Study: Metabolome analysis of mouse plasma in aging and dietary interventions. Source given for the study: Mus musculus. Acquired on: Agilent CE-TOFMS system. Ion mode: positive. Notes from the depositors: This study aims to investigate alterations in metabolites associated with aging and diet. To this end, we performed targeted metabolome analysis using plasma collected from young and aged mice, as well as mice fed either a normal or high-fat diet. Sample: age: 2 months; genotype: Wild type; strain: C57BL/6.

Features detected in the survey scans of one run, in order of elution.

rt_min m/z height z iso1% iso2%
22.97 165.063 7.5e3 - - -
22.97 153.031 7.1e3 - - -
22.97 162.991 5.2e3 - - -
22.97 84.963 3.2e3 - - -
22.98 111.991 2.5e3 - - -
22.99 66.029 8.6e3 - - -
22.99 87.082 2.7e3 - - -
22.99 267.234 2.3e3 - - -
23.01 67.446 2.2e3 - - -
23.02 75.081 6.2e3 - - -
23.02 93.050 4.1e3 - - -
23.02 297.239 2.9e3 - - -
23.03 66.343 6.5e3 - - -
23.03 64.020 3.1e3 - - -
23.04 84.073 2.2e3 - - -
23.06 117.010 3.1e3 - - -
23.09 68.076 2.6e3 - - -
23.11 66.366 6.1e3 - - -
23.12 425.219 6.5e3 - - -
23.14 425.212 6.5e3 - - -
23.15 97.202 2.5e3 - - -
23.16 83.149 2.6e3 - - -
23.18 66.029 9.0e3 - - -
23.19 68.071 2.6e3 - - -
23.21 153.035 6.5e3 - - -
23.23 66.677 4.4e3 - - -
23.23 297.238 2.8e3 - - -
23.24 116.996 6.5e3 - - -
23.24 162.991 5.1e3 - - -
23.24 101.009 2.3e3 - - -
23.25 135.028 3.6e3 - - -
23.25 84.962 2.9e3 - - -
23.27 66.347 6.3e3 - - -
23.27 64.984 2.9e3 - - -
23.27 67.418 2.2e3 - - -
23.28 297.245 2.5e3 - - -
23.29 153.031 7.4e3 - - -
23.31 66.545 5.0e3 - - -
23.31 487.366 2.7e3 - - -
23.31 267.234 2.4e3 - - -
23.36 64.016 2.6e3 - - -
23.36 84.073 2.2e3 - - -
23.38 297.239 2.6e3 - - -
23.39 65.996 8.7e3 - - -
23.41 67.026 3.4e3 - - -
23.41 267.228 2.5e3 - - -
23.41 165.007 2.3e3 - - -
23.44 93.053 3.3e3 - - -
23.44 67.219 3.0e3 - - -
23.44 51.106 2.4e3 - - -
23.46 66.517 5.0e3 - - -
23.47 66.945 3.4e3 - - -
23.47 197.229 2.4e3 - - -
23.48 66.587 4.6e3 - - -
23.48 66.756 3.9e3 - - -
23.48 122.058 2.4e3 - - -
23.51 64.896 2.4e3 - - -
23.52 66.024 8.8e3 - - -
23.52 153.031 7.1e3 - - -
23.54 101.013 2.2e3 - - -
23.55 116.996 5.6e3 - - -
23.55 64.020 3.0e3 - - -
23.56 64.923 2.3e3 - - -
23.57 66.019 8.7e3 - - -
23.57 129.033 8.2e3 - - -
23.58 66.851 3.5e3 - - -
23.59 153.035 7.3e3 - - -
23.59 116.986 3.8e3 - - -
23.59 97.170 3.7e3 - - -
23.59 117.010 2.7e3 - - -
23.61 93.052 4.2e3 - - -
23.61 385.291 2.6e3 - - -
23.62 66.230 8.0e3 - - -
23.63 107.072 3.5e3 - - -
23.63 67.361 2.6e3 - - -
23.65 267.234 2.3e3 - - -
23.66 116.996 5.5e3 - - -
23.67 66.437 5.7e3 - - -
23.68 66.394 5.7e3 - - -
23.68 135.024 3.4e3 - - -
23.68 297.239 2.8e3 - - -
23.68 67.432 2.4e3 - - -
23.69 83.149 2.8e3 - - -
23.69 64.947 2.3e3 - - -
23.71 66.997 3.2e3 - - -
23.71 67.026 3.2e3 - - -
23.71 64.016 3.1e3 - - -
23.71 84.959 2.5e3 - - -
23.72 182.033 3.3e3 - - -
23.73 68.019 4.2e3 - - -
23.73 165.007 2.3e3 - - -
23.74 97.173 3.7e3 - - -
23.75 66.342 6.4e3 - - -
23.75 67.190 3.3e3 - - -
23.75 87.080 3.0e3 - - -
23.77 65.968 8.9e3 - - -
23.77 66.653 4.5e3 - - -
23.78 153.031 7.2e3 - - -
23.79 66.254 7.5e3 - - -
23.79 425.212 6.0e3 - - -
